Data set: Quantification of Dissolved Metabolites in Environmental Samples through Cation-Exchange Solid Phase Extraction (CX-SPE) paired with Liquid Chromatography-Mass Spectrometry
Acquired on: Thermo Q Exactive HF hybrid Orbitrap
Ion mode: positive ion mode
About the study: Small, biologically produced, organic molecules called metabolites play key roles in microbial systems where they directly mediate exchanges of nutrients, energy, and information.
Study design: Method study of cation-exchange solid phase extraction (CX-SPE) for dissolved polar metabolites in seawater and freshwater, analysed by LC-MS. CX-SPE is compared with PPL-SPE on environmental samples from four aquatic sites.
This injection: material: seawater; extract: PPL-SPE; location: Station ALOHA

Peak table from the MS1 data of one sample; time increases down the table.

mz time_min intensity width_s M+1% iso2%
170.118 1.16 2.3e4 73 - -
166.086 1.16 2.0e4 8 - -
289.249 1.18 2.0e4 26 - -
394.234 1.18 1.8e4 14 - -
153.102 1.20 2.4e4 50 - -
125.038 1.20 1.7e4 10 - -
228.215 1.21 2.0e4 22 - -
261.121 1.21 1.9e4 10 - -
186.222 1.23 3.7e4 90 - -
141.051 1.23 2.0e4 12 - -
294.134 1.23 2.0e4 7 - -
164.093 1.23 1.7e4 8 - -
105.074 1.24 2.2e4 71 - -
227.183 1.26 2.4e4 79 - -
261.160 1.27 2.4e4 9 - -
106.066 1.29 2.4e4 12 - -
132.056 1.29 2.3e4 38 - -
410.374 1.29 2.2e4 27 - -
95.050 1.29 1.9e4 7 - -
105.045 1.31 1.6e5 179 - -
213.094 1.31 1.0e5 8 - -
112.062 1.31 9.4e4 10 - -
96.056 1.31 7.6e4 11 - -
424.186 1.31 6.4e4 67 - -
120.056 1.31 4.8e4 16 - -
120.081 1.31 2.8e4 17 - -
150.091 1.31 2.5e4 8 - -
86.097 1.31 2.5e4 13 - -
143.118 1.31 2.2e4 21 - -
82.066 1.31 2.0e4 9 - -
220.169 1.31 2.0e4 20 - -
101.035 1.31 1.8e4 8 - -
292.015 1.32 5.8e4 77 - -
458.025 1.32 3.4e4 66 - -
678.996 1.32 3.3e4 57 - -
169.097 1.32 2.4e4 47 - -
135.067 1.32 2.4e4 6 - -
127.050 1.32 2.1e4 46 - -
127.062 1.32 2.1e4 19 - -
392.192 1.32 2.1e4 14 - -
